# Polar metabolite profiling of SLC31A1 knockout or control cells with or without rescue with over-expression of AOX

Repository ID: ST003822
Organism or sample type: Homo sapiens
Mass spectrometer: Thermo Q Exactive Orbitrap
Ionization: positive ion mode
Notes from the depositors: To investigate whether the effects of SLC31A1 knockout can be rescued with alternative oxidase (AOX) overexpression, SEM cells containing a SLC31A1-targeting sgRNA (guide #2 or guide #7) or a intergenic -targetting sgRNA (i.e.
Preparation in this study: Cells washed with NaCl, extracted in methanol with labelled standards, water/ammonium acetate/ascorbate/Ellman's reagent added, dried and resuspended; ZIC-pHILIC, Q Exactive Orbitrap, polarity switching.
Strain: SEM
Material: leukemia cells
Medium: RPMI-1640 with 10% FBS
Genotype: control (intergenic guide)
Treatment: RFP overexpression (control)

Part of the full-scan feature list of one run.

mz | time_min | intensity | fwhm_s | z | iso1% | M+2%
86.060 | 8.52 | 1.7e6 | 16 | 1 | 4 | -
114.055 | 8.52 | 5.4e5 | 15 | - | - | -
441.161 | 8.59 | 1.6e7 | 12 | 1 | 20 | 3
132.076 | 8.59 | 1.3e7 | 13 | 1 | 5 | -
355.067 | 8.59 | 6.5e5 | 15 | - | - | -
94.062 | 8.62 | 8.4e5 | 6 | - | - | -
124.999 | 8.62 | 5.8e5 | 7 | - | - | -
280.092 | 8.62 | 5.7e5 | 9 | 1 | 11 | -
666.129 | 8.64 | 7.0e5 | 13 | 1 | 27 | -
258.110 | 8.69 | 1.1e8 | 13 | 1 | 9 | 1
165.088 | 8.69 | 9.9e6 | 28 | - | - | -
156.077 | 8.69 | 6.4e6 | 27 | 1 | 7 | -
249.108 | 8.69 | 5.6e6 | 49 | 1 | 10 | -
90.055 | 8.69 | 5.2e6 | 15 | 1 | 3 | -
94.062 | 8.69 | 1.3e6 | 9 | - | - | -
184.073 | 8.69 | 8.2e5 | 16 | - | - | -
125.000 | 8.69 | 6.9e5 | 7 | - | - | -
129.066 | 8.69 | 5.8e5 | 13 | - | - | -
120.066 | 8.72 | 4.2e6 | 13 | - | - | -
231.097 | 8.72 | 1.8e6 | 24 | 1 | 11 | -
118.079 | 8.72 | 9.0e5 | 27 | - | - | -
430.107 | 8.72 | 7.7e5 | 18 | 1 | 16 | -
265.103 | 8.74 | 2.3e6 | 25 | - | - | -
130.050 | 8.74 | 1.9e6 | 4 | - | - | -
345.055 | 8.74 | 1.3e6 | 12 | 1 | 14 | 13
166.071 | 8.74 | 1.1e6 | 19 | - | - | -
251.036 | 8.74 | 9.5e5 | 12 | - | - | -
323.094 | 8.74 | 7.6e5 | 13 | - | - | -
230.113 | 8.74 | 4.9e5 | 12 | - | - | -
333.085 | 8.77 | 2.8e7 | 36 | 1 | 11 | 4
126.022 | 8.77 | 1.7e7 | 15 | 1 | 2 | 5
293.098 | 8.77 | 6.6e6 | 34 | - | - | -
104.107 | 8.77 | 3.8e6 | 18 | 1 | 6 | -
336.089 | 8.77 | 2.5e6 | 24 | 1 | 9 | 6
167.048 | 8.77 | 8.8e5 | 15 | - | - | -
437.091 | 8.77 | 8.3e5 | 21 | 1 | 19 | -
174.040 | 8.77 | 7.4e5 | 18 | - | - | -
204.044 | 8.77 | 5.5e5 | 21 | - | - | -
357.081 | 8.77 | 4.3e5 | 18 | 1 | 20 | -
275.076 | 8.77 | 4.3e5 | 13 | - | - | -
322.076 | 8.79 | 7.2e5 | 19 | - | - | -
368.081 | 8.82 | 6.0e5 | 13 | - | - | -
351.009 | 8.82 | 4.8e5 | 13 | - | - | -
177.039 | 8.84 | 3.6e6 | 18 | 1 | 9 | -
378.082 | 8.84 | 2.0e6 | 21 | - | - | -
110.027 | 8.84 | 1.6e6 | 12 | - | - | -
360.060 | 8.84 | 1.2e6 | 19 | - | - | -
194.066 | 8.84 | 9.8e5 | 18 | - | - | -
210.061 | 8.84 | 7.3e5 | 34 | - | - | -
141.018 | 8.84 | 6.9e5 | 21 | - | - | -
294.101 | 8.84 | 6.8e5 | 34 | - | - | -
278.086 | 8.84 | 6.0e5 | 22 | - | - | -
236.076 | 8.84 | 6.0e5 | 13 | - | - | -
377.086 | 8.84 | 5.3e5 | 19 | - | - | -
168.011 | 8.84 | 4.3e5 | 13 | - | - | -
348.069 | 8.86 | 3.3e7 | 10 | 1 | 10 | 2
170.058 | 8.86 | 2.2e7 | 12 | 1 | 4 | -
266.087 | 8.86 | 3.8e6 | 10 | 1 | 11 | 2
383.038 | 8.86 | 2.1e6 | 21 | 1 | 14 | -
292.114 | 8.86 | 8.3e5 | 36 | 1 | 15 | -
291.082 | 8.86 | 6.3e5 | 16 | 1 | 14 | -
129.018 | 8.86 | 5.8e5 | 18 | - | - | -
248.076 | 8.86 | 4.4e5 | 19 | - | - | -
361.056 | 8.89 | 5.0e6 | 19 | 1 | 13 | 3
232.081 | 8.89 | 2.5e6 | 10 | 1 | 10 | 8
233.077 | 8.89 | 2.3e6 | 13 | 1 | 8 | -
136.062 | 8.89 | 2.1e6 | 10 | - | - | -
209.077 | 8.89 | 1.2e6 | 12 | 1 | 7 | -
382.041 | 8.89 | 4.6e5 | 21 | - | - | -
276.071 | 8.91 | 7.2e5 | 36 | - | - | -
101.071 | 8.94 | 1.6e6 | 7 | - | - | -
146.092 | 8.94 | 4.4e5 | 16 | - | - | -
104.107 | 8.96 | 3.0e6 | 6 | - | - | -
433.093 | 8.96 | 6.1e5 | 33 | 1 | 18 | -
130.050 | 8.99 | 1.6e8 | 13 | 1 | 0 | 1
147.076 | 8.99 | 1.3e8 | 13 | 1 | 6 | 1
171.076 | 8.99 | 9.5e6 | 13 | 1 | 8 | -
131.053 | 8.99 | 8.9e6 | 13 | 1 | 2 | -
84.044 | 8.99 | 7.1e6 | 13 | 1 | 4 | -
148.074 | 8.99 | 8.7e5 | 13 | - | - | -
342.102 | 8.99 | 7.1e5 | 18 | 1 | 12 | -
148.080 | 9.04 | 6.5e6 | 15 | 1 | 13 | -
664.114 | 9.04 | 5.6e6 | 13 | 1 | 24 | 7
104.107 | 9.04 | 2.1e6 | 9 | - | - | -
393.102 | 9.06 | 3.7e6 | 19 | 1 | 15 | 4
133.061 | 9.09 | 4.3e7 | 12 | 1 | 5 | 1
87.055 | 9.09 | 2.9e6 | 10 | 1 | 3 | -
263.087 | 9.09 | 2.5e6 | 13 | 1 | 8 | -
116.034 | 9.09 | 1.4e6 | 12 | - | - | -
493.110 | 9.09 | 8.4e5 | 13 | 1 | 19 | -
268.102 | 9.09 | 5.4e5 | 43 | - | - | -
525.156 | 9.09 | 5.2e5 | 10 | 1 | 27 | -
88.039 | 9.09 | 4.2e5 | 10 | - | - | -
347.071 | 9.11 | 7.3e6 | 24 | - | - | -
257.077 | 9.11 | 3.0e6 | 34 | - | - | -
239.066 | 9.14 | 8.0e5 | 18 | 1 | 12 | -
303.081 | 9.14 | 5.4e5 | 16 | 1 | 13 | -
191.066 | 9.16 | 1.5e6 | 18 | 1 | 7 | -
329.061 | 9.16 | 1.1e6 | 24 | - | - | -
83.060 | 9.16 | 1.0e6 | 44 | - | - | -
